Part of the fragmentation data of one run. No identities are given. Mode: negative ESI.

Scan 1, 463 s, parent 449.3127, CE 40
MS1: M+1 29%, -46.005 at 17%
50.7693 -> I=29; 51.4022 -> I=25; 58.3882 -> I=24; 63.8399 -> I=25; 95.8446 -> I=30; 145.1645 -> I=29; 220.0176 -> I=26; 301.8078 -> I=100.

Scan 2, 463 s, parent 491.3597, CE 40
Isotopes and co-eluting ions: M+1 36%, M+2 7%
206.7776 -> I=37; 242.9434 -> I=34; 301.7751 -> I=100; 301.8142 -> I=77; 430.3307 -> I=45.

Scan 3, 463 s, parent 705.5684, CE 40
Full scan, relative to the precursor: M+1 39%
59.0125 -> I=100; 216.2333 -> I=3; 301.7762 -> I=4; 301.8062 -> I=4; 662.6095 -> I=11; 681.8495 -> I=3.

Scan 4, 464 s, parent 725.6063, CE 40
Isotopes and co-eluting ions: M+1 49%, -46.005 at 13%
61.9870 -> I=100; 88.0028 -> I=3.

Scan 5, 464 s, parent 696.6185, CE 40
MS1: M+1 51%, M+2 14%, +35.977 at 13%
61.9870 -> I=73; 72.0023 -> I=3; 83.0242 -> I=4; 127.8562 -> I=3; 301.7923 -> I=5; 309.3156 -> I=15; 432.4335 -> I=4; 600.6858 -> I=3; 636.4761 -> I=3; 636.5945 -> I=100.

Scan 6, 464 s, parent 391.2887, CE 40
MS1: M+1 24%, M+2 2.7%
59.0125 -> I=100; 301.7948 -> I=7.

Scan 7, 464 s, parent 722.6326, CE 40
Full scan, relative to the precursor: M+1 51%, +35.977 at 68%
61.9871 -> I=24; 83.0242 -> I=17; 84.0078 -> I=5; 188.0647 -> I=5; 301.7904 -> I=9; 335.3338 -> I=16; 523.0533 -> I=5; 578.4615 -> I=6; 662.6113 -> I=100.

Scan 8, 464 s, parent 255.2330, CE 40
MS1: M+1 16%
184.1012 -> I=1; 255.2328 -> I=100.

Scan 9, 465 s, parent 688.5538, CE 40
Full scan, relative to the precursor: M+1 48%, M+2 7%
51.9246 -> I=19; 59.0123 -> I=88; 162.0753 -> I=17; 301.7988 -> I=100; 546.6636 -> I=18.

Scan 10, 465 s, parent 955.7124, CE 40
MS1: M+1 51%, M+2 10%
78.9576 -> I=30; 141.0157 -> I=100; 168.0425 -> I=10; 255.8293 -> I=5; 301.7996 -> I=7; 665.3314 -> I=6; 799.6666 -> I=25.

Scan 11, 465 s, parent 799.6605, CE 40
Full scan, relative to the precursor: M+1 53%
78.9579 -> I=100; 168.0421 -> I=23; 301.7824 -> I=3; 799.6711 -> I=33.

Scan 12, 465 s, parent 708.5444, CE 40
59.0126 -> I=19; 61.0314 -> I=6; 61.9871 -> I=100; 269.3203 -> I=6; 301.7914 -> I=8; 335.3334 -> I=12; 351.9459 -> I=6; 406.3701 -> I=8; 407.0635 -> I=6; 452.7544 -> I=6; 662.6083 -> I=91.

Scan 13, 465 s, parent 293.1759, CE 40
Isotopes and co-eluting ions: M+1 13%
71.0127 -> I=8; 136.0882 -> I=20; 177.0906 -> I=7; 192.1144 -> I=21; 193.1590 -> I=44; 205.1227 -> I=6; 220.1462 -> I=51; 221.1542 -> I=100; 236.1048 -> I=66; 249.1870 -> I=14; 293.1761 -> I=37.

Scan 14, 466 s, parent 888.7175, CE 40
71.0126 -> I=10; 78.9576 -> I=41; 89.0232 -> I=17; 134.1192 -> I=9; 168.0428 -> I=10; 227.2005 -> I=18; 255.2329 -> I=100; 301.7723 -> I=11; 365.3422 -> I=56; 464.9701 -> I=10; 828.6638 -> I=81.

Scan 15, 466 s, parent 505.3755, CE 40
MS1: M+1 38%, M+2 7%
59.0126 -> I=100; 301.7920 -> I=4; 445.3540 -> I=7.

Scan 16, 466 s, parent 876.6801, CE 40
61.9870 -> I=100; 78.9578 -> I=97; 80.9620 -> I=8; 168.0420 -> I=13; 169.0448 -> I=5; 799.6711 -> I=4; 801.6769 -> I=6; 802.6791 -> I=31.

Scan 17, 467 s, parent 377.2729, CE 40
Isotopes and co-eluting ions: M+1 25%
183.1286 -> I=44; 198.8795 -> I=38; 215.8300 -> I=70; 301.8016 -> I=100.

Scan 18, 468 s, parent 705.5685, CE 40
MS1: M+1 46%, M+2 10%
59.0125 -> I=100.

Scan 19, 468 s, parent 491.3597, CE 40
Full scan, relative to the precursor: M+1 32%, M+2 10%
54.9116 -> I=66; 57.0192 -> I=98; 131.8855 -> I=72; 135.8497 -> I=83; 148.1556 -> I=72; 151.9773 -> I=79; 218.9416 -> I=77; 267.2950 -> I=79; 280.1477 -> I=78; 301.7968 -> I=100; 366.8962 -> I=82.

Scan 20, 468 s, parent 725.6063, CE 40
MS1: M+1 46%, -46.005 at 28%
61.9870 -> I=100; 301.8037 -> I=7.

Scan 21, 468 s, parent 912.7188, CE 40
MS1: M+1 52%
71.0128 -> I=32; 85.0284 -> I=28; 96.9591 -> I=34; 101.0232 -> I=34; 221.2717 -> I=25; 607.8936 -> I=24; 672.6338 -> I=44; 826.9435 -> I=26; 852.6908 -> I=100.

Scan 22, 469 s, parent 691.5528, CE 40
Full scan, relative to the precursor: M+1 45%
73.0119 -> I=22; 301.7949 -> I=100; 452.1585 -> I=22; 670.7068 -> I=30.

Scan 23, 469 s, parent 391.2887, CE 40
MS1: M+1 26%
59.0125 -> I=100.

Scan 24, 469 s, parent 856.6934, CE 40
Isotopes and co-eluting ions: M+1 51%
78.9578 -> I=100; 139.9786 -> I=3; 168.0422 -> I=26; 213.1958 -> I=3; 301.7697 -> I=7; 301.8118 -> I=7; 542.1684 -> I=3; 788.4317 -> I=3; 799.6704 -> I=56.

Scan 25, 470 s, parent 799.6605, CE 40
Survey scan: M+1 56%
78.9579 -> I=100; 168.0422 -> I=20; 799.6716 -> I=28.

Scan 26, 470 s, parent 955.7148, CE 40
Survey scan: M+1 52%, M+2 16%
78.9578 -> I=27; 111.1140 -> I=3; 127.0003 -> I=14; 128.0341 -> I=6; 141.0158 -> I=100; 168.0426 -> I=10; 281.2487 -> I=22; 282.2520 -> I=14; 301.7776 -> I=14; 391.3586 -> I=11; 392.3620 -> I=10; 411.1755 -> I=4; 432.1890 -> I=4; 799.6677 -> I=22; 827.6794 -> I=6; 881.6761 -> I=22.

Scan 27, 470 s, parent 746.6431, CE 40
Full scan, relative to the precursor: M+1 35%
61.9873 -> I=4; 68.9946 -> I=4; 83.0239 -> I=100; 112.9843 -> I=4.

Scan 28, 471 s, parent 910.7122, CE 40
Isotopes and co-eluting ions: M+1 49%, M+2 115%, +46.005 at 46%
83.0239 -> I=100.

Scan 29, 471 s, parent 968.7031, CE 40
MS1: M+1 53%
95.0127 -> I=6; 96.9587 -> I=7; 101.0228 -> I=8; 139.0056 -> I=6; 141.0158 -> I=100; 147.8524 -> I=7; 301.7872 -> I=31; 424.1373 -> I=6; 548.7429 -> I=7; 646.6229 -> I=7; 826.6811 -> I=70; 848.6618 -> I=32.

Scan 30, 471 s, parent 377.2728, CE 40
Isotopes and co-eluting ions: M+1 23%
55.2469 -> I=28; 99.5727 -> I=37; 153.6666 -> I=28; 247.8276 -> I=31; 301.7903 -> I=100.

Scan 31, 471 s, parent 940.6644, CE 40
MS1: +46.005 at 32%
68.9945 -> I=100; 78.9580 -> I=4; 112.9845 -> I=97; 281.2135 -> I=4; 281.2480 -> I=37; 301.7959 -> I=3; 391.3587 -> I=17; 880.6760 -> I=22.

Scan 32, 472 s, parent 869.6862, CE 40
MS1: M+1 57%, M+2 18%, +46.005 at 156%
71.0128 -> I=46; 89.0231 -> I=39; 101.0234 -> I=31; 113.0233 -> I=21; 119.0341 -> I=25; 133.0494 -> I=16; 301.7789 -> I=16; 337.3535 -> I=18; 529.1364 -> I=17; 646.6174 -> I=36; 668.1818 -> I=17; 826.6868 -> I=100.

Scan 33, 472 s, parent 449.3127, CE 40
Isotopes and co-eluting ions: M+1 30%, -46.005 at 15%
59.5483 -> I=78; 78.1294 -> I=92; 82.7007 -> I=89; 94.3859 -> I=90; 123.3115 -> I=88; 132.4974 -> I=92; 181.2878 -> I=94; 301.7806 -> I=100; 392.2004 -> I=99.

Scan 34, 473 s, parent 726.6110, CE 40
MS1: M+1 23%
61.9871 -> I=100; 68.9945 -> I=3; 301.7945 -> I=5.

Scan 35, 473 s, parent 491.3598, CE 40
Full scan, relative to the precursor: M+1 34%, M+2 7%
52.9248 -> I=31; 86.0251 -> I=29; 178.8716 -> I=33; 301.7864 -> I=100.

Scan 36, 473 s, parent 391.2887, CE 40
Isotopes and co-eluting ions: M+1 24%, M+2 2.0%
59.0125 -> I=100; 301.7823 -> I=5.

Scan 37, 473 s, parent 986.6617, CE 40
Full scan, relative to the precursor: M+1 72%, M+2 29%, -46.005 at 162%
99.9248 -> I=3; 100.9325 -> I=4; 115.9195 -> I=100; 158.9744 -> I=28.

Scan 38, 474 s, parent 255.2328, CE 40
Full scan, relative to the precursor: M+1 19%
133.9530 -> I=1; 255.2328 -> I=100.

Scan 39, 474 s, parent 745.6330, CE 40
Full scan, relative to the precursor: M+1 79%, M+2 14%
61.9871 -> I=100; 301.7924 -> I=5.

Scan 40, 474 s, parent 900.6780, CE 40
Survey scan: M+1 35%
72.9919 -> I=100; 75.9486 -> I=5; 78.9578 -> I=95; 116.9462 -> I=5; 168.0420 -> I=21; 281.2496 -> I=7; 301.7791 -> I=28; 301.8208 -> I=8; 529.6379 -> I=6; 799.7874 -> I=6; 826.6909 -> I=41.

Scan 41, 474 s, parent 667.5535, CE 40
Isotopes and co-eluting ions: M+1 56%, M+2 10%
50.3628 -> I=17; 57.5381 -> I=17; 71.4685 -> I=19; 95.7627 -> I=19; 101.3679 -> I=18; 161.2817 -> I=22; 169.0515 -> I=16; 301.8031 -> I=100.

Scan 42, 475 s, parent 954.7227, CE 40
78.9579 -> I=11; 126.9042 -> I=7; 127.0002 -> I=100; 141.1718 -> I=4; 153.1959 -> I=5; 169.8502 -> I=5; 253.2173 -> I=12; 281.2486 -> I=78; 300.0868 -> I=4; 301.7787 -> I=5; 307.2657 -> I=6; 365.3422 -> I=5; 391.3587 -> I=32; 646.7252 -> I=4; 739.8769 -> I=5; 826.6786 -> I=40; 848.6599 -> I=6; 880.6810 -> I=61.

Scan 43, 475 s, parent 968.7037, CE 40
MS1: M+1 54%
71.0127 -> I=12; 127.0008 -> I=11; 139.0063 -> I=6; 141.0157 -> I=100; 189.9953 -> I=6; 258.2351 -> I=7; 301.7952 -> I=37; 337.3506 -> I=9; 479.3363 -> I=7; 646.6096 -> I=10; 826.6804 -> I=93; 848.6577 -> I=28.

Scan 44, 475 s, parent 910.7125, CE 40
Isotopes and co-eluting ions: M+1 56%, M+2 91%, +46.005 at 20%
64.8952 -> I=3; 83.0238 -> I=100; 101.1333 -> I=4; 123.9150 -> I=3; 218.9370 -> I=5; 241.3054 -> I=4; 301.8014 -> I=5; 307.2877 -> I=5; 307.7115 -> I=3.

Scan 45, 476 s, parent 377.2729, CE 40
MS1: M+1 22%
52.4903 -> I=54; 61.1636 -> I=65; 67.1532 -> I=48; 100.9548 -> I=51; 115.1747 -> I=56; 150.7368 -> I=55; 155.0628 -> I=59; 251.4694 -> I=55; 301.8035 -> I=100.

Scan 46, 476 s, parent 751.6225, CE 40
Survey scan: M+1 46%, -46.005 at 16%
59.0126 -> I=3; 61.9871 -> I=100; 88.0028 -> I=10; 301.7701 -> I=3; 301.8040 -> I=4; 343.1165 -> I=3.

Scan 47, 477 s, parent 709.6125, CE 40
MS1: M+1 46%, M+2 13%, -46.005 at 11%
61.9870 -> I=100.

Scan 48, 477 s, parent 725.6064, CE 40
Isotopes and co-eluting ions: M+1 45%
61.9870 -> I=100.

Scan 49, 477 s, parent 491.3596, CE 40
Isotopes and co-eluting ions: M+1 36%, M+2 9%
61.4116 -> I=35; 74.7279 -> I=37; 75.4176 -> I=37; 78.7310 -> I=32; 111.3208 -> I=39; 129.6375 -> I=36; 157.9795 -> I=33; 185.7674 -> I=44; 213.4069 -> I=38; 225.5458 -> I=44; 301.7760 -> I=100; 301.8177 -> I=61.

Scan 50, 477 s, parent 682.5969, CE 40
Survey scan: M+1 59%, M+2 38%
53.0690 -> I=6; 59.0125 -> I=100; 60.0158 -> I=8; 123.9726 -> I=6; 292.0349 -> I=6; 310.1348 -> I=7; 385.9380 -> I=7.

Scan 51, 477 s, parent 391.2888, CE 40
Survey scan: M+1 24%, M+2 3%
59.0126 -> I=100; 301.8022 -> I=4.

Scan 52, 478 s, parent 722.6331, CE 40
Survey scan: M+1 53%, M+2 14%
61.9870 -> I=63; 75.0076 -> I=24; 267.7756 -> I=5; 301.8046 -> I=24; 337.3499 -> I=28; 383.3514 -> I=9; 662.6094 -> I=100.

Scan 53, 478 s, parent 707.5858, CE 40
59.0125 -> I=100; 237.2236 -> I=3; 347.3335 -> I=4; 348.3347 -> I=4; 365.3567 -> I=3; 390.3730 -> I=12; 391.3771 -> I=15; 646.6131 -> I=5; 647.6176 -> I=83.

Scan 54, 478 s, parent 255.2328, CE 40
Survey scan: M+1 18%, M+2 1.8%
63.8068 -> I=1; 255.2328 -> I=100.

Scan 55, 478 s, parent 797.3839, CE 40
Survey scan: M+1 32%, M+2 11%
61.9870 -> I=100; 301.8021 -> I=8.

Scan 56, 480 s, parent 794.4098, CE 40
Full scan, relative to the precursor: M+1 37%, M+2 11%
59.0125 -> I=100; 301.7845 -> I=13; 360.2356 -> I=3.

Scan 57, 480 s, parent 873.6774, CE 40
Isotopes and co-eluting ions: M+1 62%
61.9871 -> I=100; 78.9578 -> I=8.

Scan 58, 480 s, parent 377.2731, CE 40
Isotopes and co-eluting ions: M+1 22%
129.1493 -> I=31; 213.0809 -> I=30; 301.7688 -> I=53; 301.8099 -> I=100.

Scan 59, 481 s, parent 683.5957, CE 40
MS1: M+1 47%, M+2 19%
61.9870 -> I=100.

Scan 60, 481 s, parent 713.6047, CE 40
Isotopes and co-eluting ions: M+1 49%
61.9871 -> I=100.

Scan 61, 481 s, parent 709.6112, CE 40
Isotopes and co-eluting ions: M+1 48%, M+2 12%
61.9870 -> I=100.

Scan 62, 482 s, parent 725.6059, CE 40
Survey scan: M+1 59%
61.9870 -> I=100; 301.7980 -> I=6.

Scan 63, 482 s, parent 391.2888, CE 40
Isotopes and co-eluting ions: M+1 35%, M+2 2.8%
59.0125 -> I=100; 301.7956 -> I=6.

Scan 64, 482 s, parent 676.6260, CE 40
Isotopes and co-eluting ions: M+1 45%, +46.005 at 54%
61.0940 -> I=24; 61.9871 -> I=98; 292.1262 -> I=25; 301.8025 -> I=100; 482.7253 -> I=26; 619.6621 -> I=27; 676.6274 -> I=79.

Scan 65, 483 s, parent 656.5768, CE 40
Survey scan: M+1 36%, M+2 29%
51.1202 -> I=16; 55.9072 -> I=14; 63.2601 -> I=14; 75.5691 -> I=17; 81.3769 -> I=18; 136.5965 -> I=17; 150.3457 -> I=15; 301.7955 -> I=100.

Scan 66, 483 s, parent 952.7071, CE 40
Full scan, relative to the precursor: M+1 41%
137.8501 -> I=3; 141.0159 -> I=100; 191.8911 -> I=4; 223.9049 -> I=4; 253.2174 -> I=4; 301.7949 -> I=4; 383.7179 -> I=3; 402.2247 -> I=3; 546.8056 -> I=4; 584.0215 -> I=3; 810.6824 -> I=6.

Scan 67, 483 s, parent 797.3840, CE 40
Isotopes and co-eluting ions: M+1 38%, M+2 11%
61.9870 -> I=100; 301.7951 -> I=3.

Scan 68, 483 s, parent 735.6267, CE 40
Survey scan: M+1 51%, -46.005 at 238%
61.9870 -> I=100; 68.9948 -> I=6; 83.0238 -> I=9; 88.0027 -> I=10; 112.9845 -> I=4; 301.7893 -> I=7.

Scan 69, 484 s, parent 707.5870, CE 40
59.0125 -> I=100; 60.0160 -> I=3; 71.9572 -> I=3; 237.2224 -> I=5; 238.2255 -> I=4; 347.3315 -> I=5; 366.3481 -> I=3; 390.3745 -> I=12; 391.3763 -> I=21; 646.6132 -> I=7; 647.6181 -> I=92.

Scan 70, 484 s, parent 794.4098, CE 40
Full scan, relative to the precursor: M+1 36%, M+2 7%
59.0125 -> I=100; 115.9204 -> I=5; 155.8402 -> I=5; 301.7847 -> I=8; 308.3559 -> I=5; 336.2807 -> I=5; 366.9178 -> I=6; 394.8286 -> I=5; 404.2468 -> I=6; 529.9131 -> I=5; 535.3589 -> I=6.

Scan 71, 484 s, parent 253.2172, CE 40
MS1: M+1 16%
59.5350 -> I=1; 253.2169 -> I=100.

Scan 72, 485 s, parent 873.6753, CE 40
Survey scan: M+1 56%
61.9870 -> I=100; 78.9578 -> I=21; 168.0420 -> I=5; 813.6873 -> I=10.

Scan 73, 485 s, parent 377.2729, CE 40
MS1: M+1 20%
89.9008 -> I=18; 94.9616 -> I=20; 227.2409 -> I=18; 301.8009 -> I=100.

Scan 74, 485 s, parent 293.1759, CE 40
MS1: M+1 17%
71.0128 -> I=6; 96.9590 -> I=10; 136.0885 -> I=21; 177.0923 -> I=6; 192.1144 -> I=21; 193.1589 -> I=39; 205.1227 -> I=8; 220.1464 -> I=54; 221.1540 -> I=100; 236.1050 -> I=68; 249.1866 -> I=12; 293.1765 -> I=39.

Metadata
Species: Homo sapiens; Rickettsia parkeri
Mass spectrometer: Thermo Q Exactive HF hybrid Orbitrap
Sample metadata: strain: A549; material: A549 cells; time: 4 days; treatment: Rickettsia parkeri infection
Study: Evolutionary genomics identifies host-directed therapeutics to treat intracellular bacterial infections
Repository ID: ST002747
